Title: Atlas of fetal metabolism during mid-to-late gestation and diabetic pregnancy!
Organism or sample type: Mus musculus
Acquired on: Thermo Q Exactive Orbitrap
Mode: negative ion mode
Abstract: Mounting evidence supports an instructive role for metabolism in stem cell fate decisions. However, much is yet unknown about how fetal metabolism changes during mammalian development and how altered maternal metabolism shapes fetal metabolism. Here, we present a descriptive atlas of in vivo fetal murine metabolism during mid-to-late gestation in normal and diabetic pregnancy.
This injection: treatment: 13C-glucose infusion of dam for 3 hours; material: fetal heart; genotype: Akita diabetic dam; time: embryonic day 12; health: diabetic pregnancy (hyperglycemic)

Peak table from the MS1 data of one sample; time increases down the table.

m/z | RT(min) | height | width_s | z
337.0789 | 5.11 | 7.4e4 | 15 | -
389.0838 | 5.11 | 6.9e4 | 18 | -
199.0217 | 5.11 | 5.3e4 | 31 | -
388.1167 | 5.11 | 4.7e4 | 31 | -
437.1672 | 5.11 | 4.3e4 | 18 | -
630.1746 | 5.11 | 3.4e4 | 98 | -
184.9510 | 5.11 | 2.8e4 | 177 | -
199.0117 | 5.11 | 2.7e4 | 28 | -
134.0806 | 5.11 | 2.4e4 | 31 | -
126.9856 | 5.11 | 1.9e4 | 13 | -
446.1776 | 5.11 | 1.9e4 | 15 | -
646.2218 | 5.11 | 1.8e4 | 12 | -
185.1167 | 5.11 | 1.4e4 | 34 | -
199.0286 | 5.16 | 2.2e5 | 25 | -
199.0644 | 5.16 | 1.8e5 | 18 | -
198.9620 | 5.16 | 1.3e5 | 28 | -
259.1288 | 5.16 | 9.1e4 | 56 | -
569.1617 | 5.16 | 6.8e4 | 105 | -
325.0348 | 5.16 | 6.8e4 | 19 | -
516.1586 | 5.16 | 4.3e4 | 15 | -
298.9616 | 5.16 | 4.2e4 | 25 | -
355.0536 | 5.16 | 4.1e4 | 15 | -
99.0066 | 5.16 | 3.8e4 | 15 | -
399.1158 | 5.16 | 3.7e4 | 15 | -
537.0862 | 5.16 | 3.7e4 | 15 | -
182.9287 | 5.16 | 3.6e4 | 34 | -
602.1954 | 5.16 | 3.6e4 | 15 | -
355.0892 | 5.16 | 3.0e4 | 12 | -
161.0075 | 5.16 | 2.5e4 | 28 | -
727.2467 | 5.16 | 2.3e4 | 12 | -
208.0603 | 5.16 | 2.3e4 | 25 | -
229.1067 | 5.16 | 2.1e4 | 50 | -
172.9968 | 5.16 | 1.9e4 | 22 | -
180.0319 | 5.16 | 1.2e4 | 22 | -
407.0665 | 5.21 | 8.0e4 | 25 | -
225.0326 | 5.21 | 8.0e4 | 31 | -
182.9711 | 5.21 | 7.7e4 | 439 | -
485.2800 | 5.21 | 7.5e4 | 28 | -
477.0576 | 5.21 | 5.8e4 | 19 | -
434.1580 | 5.21 | 5.5e4 | 34 | 1
204.0288 | 5.21 | 4.6e4 | 40 | -
136.0387 | 5.21 | 4.5e4 | 31 | -
632.1497 | 5.21 | 3.8e4 | 25 | -
78.9570 | 5.21 | 3.6e4 | 34 | -
716.2035 | 5.21 | 3.6e4 | 12 | -
437.0372 | 5.21 | 3.1e4 | 25 | -
132.1013 | 5.21 | 2.7e4 | 25 | -
425.0773 | 5.21 | 2.4e4 | 19 | -
406.0702 | 5.21 | 2.0e4 | 16 | -
547.2803 | 5.21 | 2.0e4 | 31 | -
99.7706 | 5.21 | 2.0e4 | 16 | -
70.2422 | 5.21 | 1.9e4 | 79 | -
641.1699 | 5.21 | 1.8e4 | 88 | -
231.0048 | 5.21 | 1.7e4 | 143 | -
172.0963 | 5.21 | 1.2e4 | 25 | -
621.1068 | 5.26 | 2.3e5 | 22 | 1
199.0691 | 5.26 | 2.2e5 | 37 | -
610.1674 | 5.26 | 1.1e5 | 22 | 1
199.0161 | 5.26 | 9.7e4 | 22 | -
199.0546 | 5.26 | 8.5e4 | 22 | -
265.0084 | 5.26 | 8.5e4 | 37 | -
199.0752 | 5.26 | 8.1e4 | 28 | -
399.0518 | 5.26 | 7.2e4 | 22 | -
293.1131 | 5.26 | 5.5e4 | 34 | -
643.0889 | 5.26 | 5.3e4 | 25 | -
236.9921 | 5.26 | 3.7e4 | 37 | -
182.9459 | 5.26 | 3.2e4 | 37 | -
254.5706 | 5.26 | 3.1e4 | 31 | -
89.0138 | 5.26 | 2.9e4 | 18 | -
832.1940 | 5.26 | 2.8e4 | 15 | -
461.1158 | 5.26 | 2.8e4 | 34 | -
203.0292 | 5.26 | 2.7e4 | 19 | -
510.1481 | 5.26 | 2.6e4 | 25 | -
217.1068 | 5.26 | 2.3e4 | 56 | -
182.9784 | 5.26 | 2.3e4 | 34 | -
503.0541 | 5.26 | 2.2e4 | 18 | -
121.0489 | 5.26 | 2.2e4 | 28 | -
323.0192 | 5.26 | 2.0e4 | 16 | -
265.1468 | 5.26 | 2.0e4 | 88 | -
224.0365 | 5.26 | 1.9e4 | 28 | -
158.0273 | 5.26 | 1.9e4 | 19 | -
302.0139 | 5.26 | 1.9e4 | 25 | -
854.1753 | 5.26 | 1.8e4 | 13 | -
162.0180 | 5.26 | 1.7e4 | 25 | -
229.0471 | 5.26 | 1.7e4 | 28 | -
614.1547 | 5.26 | 1.7e4 | 98 | -
113.0340 | 5.26 | 1.7e4 | 57 | -
213.1845 | 5.26 | 1.6e4 | 76 | -
261.1483 | 5.26 | 1.5e4 | 66 | -
193.1065 | 5.26 | 1.4e4 | 28 | -
187.0595 | 5.31 | 9.7e4 | 37 | -
443.0445 | 5.31 | 6.9e4 | 31 | -
303.0100 | 5.31 | 5.3e4 | 37 | -
157.0239 | 5.31 | 4.0e4 | 34 | -
129.0124 | 5.31 | 3.3e4 | 25 | -
317.0167 | 5.31 | 3.0e4 | 15 | -
297.0133 | 5.31 | 2.6e4 | 37 | -
315.0015 | 5.31 | 2.4e4 | 15 | -
226.9527 | 5.31 | 1.5e4 | 40 | -
99.0069 | 5.37 | 1.2e5 | 35 | -
391.0311 | 5.37 | 9.6e4 | 19 | -
199.0182 | 5.37 | 6.4e4 | 21 | -
146.0805 | 5.37 | 6.2e4 | 35 | -
413.0447 | 5.37 | 5.8e4 | 22 | -
390.0346 | 5.37 | 2.3e4 | 12 | -
814.2044 | 5.37 | 2.3e4 | 25 | -
219.0759 | 5.37 | 2.1e4 | 37 | -
182.9814 | 5.37 | 2.1e4 | 19 | -
286.9903 | 5.37 | 1.9e4 | 28 | -
197.0382 | 5.37 | 1.8e4 | 25 | -
110.0343 | 5.37 | 1.8e4 | 35 | -
203.0545 | 5.37 | 1.7e4 | 63 | -
261.0715 | 5.37 | 1.1e4 | 21 | -
85.0279 | 5.42 | 2.3e5 | 38 | -
199.0470 | 5.42 | 1.4e5 | 31 | -
190.9898 | 5.42 | 9.1e4 | 28 | -
191.0273 | 5.42 | 7.6e4 | 31 | -
191.0091 | 5.42 | 7.6e4 | 22 | -
199.1085 | 5.42 | 7.5e4 | 9 | -
422.1415 | 5.42 | 5.6e4 | 37 | -
191.0866 | 5.42 | 4.4e4 | 25 | -
261.0046 | 5.42 | 2.3e4 | 25 | -
254.9940 | 5.42 | 2.3e4 | 34 | -
373.1000 | 5.42 | 1.8e4 | 22 | -
83.0122 | 5.42 | 1.4e4 | 31 | -
194.0285 | 5.42 | 1.4e4 | 19 | -
576.1606 | 5.47 | 1.4e5 | 22 | 1
191.0485 | 5.47 | 7.2e4 | 25 | -
388.0796 | 5.47 | 6.5e4 | 41 | -
199.0501 | 5.47 | 5.7e4 | 34 | -
261.0110 | 5.47 | 5.0e4 | 41 | -
116.0563 | 5.47 | 4.3e4 | 25 | -
213.0004 | 5.47 | 3.2e4 | 35 | -
442.1214 | 5.47 | 3.0e4 | 22 | -
414.1235 | 5.47 | 2.6e4 | 19 | -
432.1053 | 5.47 | 2.5e4 | 31 | -
363.1047 | 5.47 | 2.2e4 | 34 | -
217.0146 | 5.47 | 2.0e4 | 25 | -
109.0044 | 5.47 | 1.8e4 | 19 | -
621.2100 | 5.47 | 1.8e4 | 37 | -
155.0698 | 5.47 | 1.7e4 | 114 | -
208.0268 | 5.47 | 1.6e4 | 12 | -
184.8928 | 5.47 | 1.3e4 | 25 | -
122.9741 | 5.52 | 1.2e5 | 72 | -
152.5329 | 5.52 | 1.1e5 | 31 | -
373.0012 | 5.52 | 8.4e4 | 32 | -
137.9850 | 5.52 | 6.0e4 | 54 | -
420.1257 | 5.52 | 5.6e4 | 41 | -
351.0694 | 5.52 | 5.0e4 | 22 | -
191.0896 | 5.52 | 4.9e4 | 12 | -
183.0294 | 5.52 | 4.8e4 | 82 | -
93.0436 | 5.52 | 3.8e4 | 22 | -
116.0856 | 5.52 | 3.5e4 | 19 | -
393.1152 | 5.52 | 3.2e4 | 22 | -
402.1054 | 5.52 | 3.1e4 | 35 | -
116.0655 | 5.52 | 3.0e4 | 12 | -
279.0973 | 5.52 | 2.7e4 | 31 | -
191.0330 | 5.52 | 2.2e4 | 28 | -
379.0993 | 5.52 | 2.1e4 | 13 | -
329.0864 | 5.52 | 2.0e4 | 19 | -
129.0137 | 5.52 | 1.9e4 | 19 | -
117.0663 | 5.52 | 1.8e4 | 35 | -
305.0006 | 5.52 | 1.6e4 | 28 | -
114.9564 | 5.52 | 1.6e4 | 114 | -
221.0804 | 5.52 | 1.5e4 | 25 | -
433.1919 | 5.52 | 1.3e4 | 16 | -
124.0057 | 5.57 | 2.3e5 | 32 | -
152.9941 | 5.57 | 1.2e5 | 25 | -
433.1208 | 5.57 | 1.2e5 | 19 | 1
435.0872 | 5.57 | 7.8e4 | 22 | 1
293.9960 | 5.57 | 7.3e4 | 35 | -
191.0255 | 5.57 | 4.6e4 | 34 | -
374.1010 | 5.57 | 3.7e4 | 29 | -
280.0674 | 5.57 | 3.4e4 | 31 | -
598.1430 | 5.57 | 2.7e4 | 19 | -
166.0764 | 5.57 | 2.4e4 | 82 | -
111.0071 | 5.57 | 2.2e4 | 60 | -
412.1075 | 5.57 | 2.1e4 | 25 | -
264.0591 | 5.57 | 1.8e4 | 22 | -
343.0517 | 5.57 | 1.7e4 | 13 | -
326.9825 | 5.57 | 1.7e4 | 34 | -
216.0977 | 5.57 | 1.3e4 | 19 | -
262.1436 | 5.57 | 1.3e4 | 25 | -
294.9921 | 5.62 | 2.5e5 | 35 | -
480.1381 | 5.62 | 2.4e5 | 22 | 1
239.5654 | 5.62 | 2.2e5 | 25 | 2
151.0244 | 5.62 | 1.8e5 | 29 | -
425.1032 | 5.62 | 7.3e4 | 19 | -
189.0752 | 5.62 | 6.8e4 | 57 | -
398.0984 | 5.62 | 6.4e4 | 22 | -
215.0547 | 5.62 | 6.1e4 | 41 | -
241.0494 | 5.62 | 5.4e4 | 35 | -
191.0448 | 5.62 | 5.4e4 | 41 | -
184.9663 | 5.62 | 5.2e4 | 38 | -
372.9691 | 5.62 | 4.3e4 | 32 | -
155.0101 | 5.62 | 4.3e4 | 19 | -
129.0003 | 5.62 | 3.5e4 | 28 | -
182.9960 | 5.62 | 3.2e4 | 72 | -
153.0287 | 5.62 | 2.8e4 | 29 | -
265.0431 | 5.62 | 2.7e4 | 35 | -
230.0091 | 5.62 | 2.5e4 | 22 | -
356.0904 | 5.62 | 2.3e4 | 22 | -
587.2036 | 5.62 | 2.0e4 | 19 | -
224.0815 | 5.62 | 1.9e4 | 134 | -
182.9759 | 5.62 | 1.9e4 | 114 | -
339.1982 | 5.62 | 1.4e4 | 26 | -
168.0763 | 5.68 | 1.8e5 | 25 | 1
150.0405 | 5.68 | 1.1e5 | 25 | -
182.9339 | 5.68 | 8.4e4 | 51 | -
152.0006 | 5.68 | 7.2e4 | 29 | -
122.9659 | 5.68 | 5.4e4 | 42 | -
128.0700 | 5.68 | 4.1e4 | 35 | -
192.0864 | 5.68 | 3.9e4 | 25 | -
377.1396 | 5.68 | 3.8e4 | 41 | -
171.0760 | 5.68 | 3.5e4 | 48 | -
502.1200 | 5.68 | 3.4e4 | 25 | -
188.9379 | 5.68 | 3.0e4 | 25 | -
190.9858 | 5.68 | 2.8e4 | 35 | -
215.0334 | 5.68 | 2.0e4 | 25 | -
350.0387 | 5.68 | 2.0e4 | 16 | -
185.0554 | 5.68 | 1.9e4 | 47 | -
355.0963 | 5.68 | 1.8e4 | 22 | -
166.0211 | 5.68 | 1.8e4 | 101 | -
148.0317 | 5.68 | 1.4e4 | 29 | -
361.1488 | 5.68 | 1.4e4 | 66 | -
206.0453 | 5.73 | 1.3e5 | 41 | -
784.1467 | 5.73 | 1.2e5 | 25 | 1
250.0354 | 5.73 | 1.0e5 | 41 | -
391.5696 | 5.73 | 5.1e4 | 29 | -
215.0461 | 5.73 | 2.5e4 | 35 | -
455.0952 | 5.73 | 2.4e4 | 22 | -
302.1345 | 5.73 | 2.4e4 | 32 | -
272.0176 | 5.73 | 2.4e4 | 26 | -
306.0566 | 5.73 | 2.1e4 | 25 | -
94.9912 | 5.73 | 2.0e4 | 35 | -
121.0134 | 5.73 | 1.9e4 | 82 | -
140.9765 | 5.73 | 1.9e4 | 35 | -
421.1666 | 5.73 | 1.6e4 | 22 | -
285.0928 | 5.73 | 1.5e4 | 22 | -
121.0322 | 5.73 | 1.3e4 | 19 | -
149.0438 | 5.79 | 2.1e5 | 35 | -
233.0765 | 5.79 | 1.2e5 | 29 | 1
165.0752 | 5.79 | 9.3e4 | 26 | 1
182.9559 | 5.79 | 7.4e4 | 73 | -
143.0445 | 5.79 | 6.2e4 | 29 | -
290.0280 | 5.79 | 2.5e4 | 32 | -
114.0495 | 5.79 | 2.3e4 | 26 | -
254.0328 | 5.79 | 2.2e4 | 13 | -
166.9558 | 5.79 | 2.1e4 | 51 | -
242.1134 | 5.79 | 1.6e4 | 22 | -
246.1083 | 5.79 | 1.4e4 | 16 | -
173.0551 | 5.84 | 1.2e5 | 44 | -
296.0722 | 5.84 | 7.9e4 | 26 | -
140.9846 | 5.84 | 7.3e4 | 41 | -
114.0670 | 5.84 | 6.0e4 | 26 | -
193.0492 | 5.84 | 5.3e4 | 32 | -
145.0602 | 5.84 | 5.3e4 | 26 | -
205.0813 | 5.84 | 3.5e4 | 26 | -
154.0241 | 5.84 | 2.2e4 | 32 | -
238.0295 | 5.84 | 2.1e4 | 19 | -
283.0773 | 5.84 | 2.1e4 | 26 | -
201.1231 | 5.84 | 1.9e4 | 16 | -
198.9529 | 5.84 | 1.8e4 | 32 | -
308.0561 | 5.84 | 1.7e4 | 29 | -
127.0497 | 5.84 | 1.7e4 | 38 | -
172.0450 | 5.84 | 1.6e4 | 22 | -
209.0892 | 5.84 | 1.6e4 | 16 | -
214.0699 | 5.84 | 1.4e4 | 16 | -
149.0592 | 5.84 | 1.3e4 | 29 | -
135.0434 | 5.89 | 1.3e5 | 38 | -
187.1072 | 5.89 | 1.0e5 | 26 | -
128.0085 | 5.89 | 9.7e4 | 22 | -
88.0388 | 5.89 | 9.7e4 | 26 | -
131.0446 | 5.89 | 9.4e4 | 22 | -
300.0381 | 5.89 | 8.5e4 | 29 | -
420.1428 | 5.89 | 8.3e4 | 32 | 1
413.1344 | 5.89 | 7.8e4 | 19 | -
114.0416 | 5.89 | 7.3e4 | 16 | -
172.9564 | 5.89 | 5.6e4 | 35 | -
212.0219 | 5.89 | 4.4e4 | 19 | -
114.0585 | 5.89 | 4.2e4 | 22 | -
201.0864 | 5.89 | 3.5e4 | 26 | -
218.0293 | 5.89 | 3.1e4 | 29 | -
154.0478 | 5.89 | 2.7e4 | 60 | -
189.0027 | 5.89 | 2.3e4 | 26 | -
174.0758 | 5.89 | 2.1e4 | 57 | -
342.1325 | 5.89 | 2.1e4 | 38 | -
188.0229 | 5.89 | 1.6e4 | 16 | -
152.0197 | 5.89 | 1.6e4 | 13 | -
245.1019 | 5.89 | 1.6e4 | 39 | -
310.1283 | 5.89 | 1.5e4 | 51 | -
292.0461 | 5.89 | 1.5e4 | 16 | -
236.1725 | 5.89 | 1.4e4 | 102 | -
196.0273 | 5.89 | 1.4e4 | 13 | -
247.0810 | 5.89 | 1.4e4 | 26 | -
182.9493 | 5.89 | 1.4e4 | 13 | -
252.1077 | 5.94 | 2.2e5 | 22 | 1
383.1208 | 5.94 | 1.9e5 | 16 | 1
170.9953 | 5.94 | 1.8e5 | 35 | -
182.9362 | 5.94 | 8.2e4 | 51 | -
242.0396 | 5.94 | 7.2e4 | 19 | -
135.0218 | 5.94 | 6.0e4 | 22 | -
334.9899 | 5.94 | 4.9e4 | 19 | -
215.0911 | 5.94 | 4.8e4 | 42 | -
277.0851 | 5.94 | 4.5e4 | 22 | -
405.1025 | 5.94 | 4.4e4 | 16 | -
241.0929 | 5.94 | 3.3e4 | 26 | -
222.0427 | 5.94 | 3.3e4 | 26 | -
166.0164 | 5.94 | 3.1e4 | 32 | -
594.2077 | 5.94 | 3.0e4 | 13 | -
402.0917 | 5.94 | 2.9e4 | 16 | -
218.0210 | 5.94 | 2.8e4 | 19 | -
317.1102 | 5.94 | 2.3e4 | 19 | -
115.0514 | 5.94 | 2.2e4 | 22 | -
258.1812 | 5.94 | 2.1e4 | 48 | -
116.9269 | 5.94 | 2.1e4 | 39 | -
308.0114 | 5.94 | 2.1e4 | 16 | -
602.2396 | 5.94 | 2.0e4 | 13 | -
127.9973 | 5.94 | 2.0e4 | 23 | -
369.1097 | 5.94 | 1.9e4 | 16 | -
145.1217 | 5.94 | 1.5e4 | 98 | -
229.0469 | 6.00 | 1.9e5 | 22 | -
362.0761 | 6.00 | 1.2e5 | 19 | -
348.0855 | 6.00 | 1.2e5 | 22 | -
132.0286 | 6.00 | 1.1e5 | 42 | -
282.0832 | 6.00 | 1.1e5 | 26 | 1
167.0116 | 6.00 | 1.1e5 | 19 | -
239.0024 | 6.00 | 7.8e4 | 19 | -
114.0406 | 6.00 | 7.7e4 | 22 | -
180.5336 | 6.00 | 7.5e4 | 22 | -
211.0380 | 6.00 | 5.8e4 | 26 | -
114.0867 | 6.00 | 4.5e4 | 16 | -
354.0303 | 6.00 | 3.8e4 | 13 | -
336.0588 | 6.00 | 3.8e4 | 22 | -
114.0585 | 6.00 | 3.6e4 | 32 | -
316.9795 | 6.00 | 3.4e4 | 13 | -
162.0391 | 6.00 | 2.9e4 | 38 | -
184.9518 | 6.00 | 2.6e4 | 158 | -
341.2175 | 6.00 | 2.4e4 | 19 | -
163.0384 | 6.00 | 2.1e4 | 38 | -
273.0751 | 6.00 | 1.8e4 | 23 | -
238.0060 | 6.00 | 1.8e4 | 13 | -
106.0394 | 6.00 | 1.8e4 | 41 | -
114.0380 | 6.00 | 1.8e4 | 16 | -
233.0654 | 6.00 | 1.7e4 | 22 | -
369.0967 | 6.00 | 1.7e4 | 13 | -
94.9912 | 6.00 | 1.5e4 | 26 | -
80.0102 | 6.00 | 1.5e4 | 101 | -
151.0384 | 6.00 | 1.4e4 | 55 | -
76.0105 | 6.00 | 1.3e4 | 23 | -
185.0261 | 6.00 | 1.3e4 | 42 | -
386.1803 | 6.00 | 1.3e4 | 67 | -
295.0828 | 6.06 | 1.8e5 | 26 | 1
294.0866 | 6.06 | 3.9e4 | 26 | -
290.0869 | 6.06 | 3.2e4 | 26 | -
299.0964 | 6.06 | 2.3e4 | 16 | -
244.1178 | 6.06 | 1.9e4 | 60 | -
360.1413 | 6.06 | 1.8e4 | 13 | -
158.0806 | 6.06 | 1.6e4 | 64 | -
283.0658 | 6.06 | 1.5e4 | 32 | -
113.0340 | 6.06 | 1.0e4 | 16 | -
74.9922 | 6.06 | 1.0e4 | 45 | -
341.1701 | 6.11 | 1.9e5 | 16 | 1
159.0646 | 6.11 | 8.5e4 | 35 | -
363.1521 | 6.11 | 6.5e4 | 16 | -
205.0701 | 6.11 | 6.1e4 | 26 | -
114.0682 | 6.11 | 5.2e4 | 29 | -
339.1905 | 6.11 | 4.9e4 | 16 | -
182.8982 | 6.11 | 4.5e4 | 29 | -
243.0262 | 6.11 | 4.5e4 | 19 | -
203.0912 | 6.11 | 3.9e4 | 32 | -
159.0758 | 6.11 | 3.6e4 | 22 | -
552.2571 | 6.11 | 3.1e4 | 13 | -
114.0219 | 6.11 | 3.0e4 | 29 | -
252.0647 | 6.11 | 2.7e4 | 22 | -
141.0653 | 6.11 | 2.6e4 | 29 | -
232.0926 | 6.11 | 2.6e4 | 42 | -
159.0395 | 6.11 | 2.5e4 | 23 | -
361.1730 | 6.11 | 2.4e4 | 13 | -
304.0790 | 6.11 | 2.2e4 | 16 | -
227.1023 | 6.11 | 1.7e4 | 73 | -
342.1179 | 6.11 | 1.7e4 | 22 | -
155.1061 | 6.11 | 1.4e4 | 35 | -
163.0140 | 6.11 | 1.2e4 | 29 | -
111.0183 | 6.16 | 1.6e5 | 29 | -
135.0102 | 6.16 | 1.3e5 | 16 | 1
135.0227 | 6.16 | 1.2e5 | 23 | -
245.1130 | 6.16 | 1.0e5 | 32 | 1
120.0650 | 6.16 | 4.9e4 | 26 | -
175.0710 | 6.16 | 4.6e4 | 51 | -
264.0884 | 6.16 | 4.2e4 | 16 | -
224.9978 | 6.16 | 3.2e4 | 22 | -
199.1074 | 6.16 | 3.1e4 | 19 | -
193.0341 | 6.16 | 3.0e4 | 38 | -
502.2745 | 6.16 | 2.9e4 | 13 | -
88.0024 | 6.16 | 2.1e4 | 38 | -
132.0650 | 6.16 | 2.0e4 | 23 | -
139.0360 | 6.16 | 2.0e4 | 16 | -
325.1423 | 6.16 | 1.7e4 | 13 | -
207.0648 | 6.16 | 1.2e4 | 19 | -
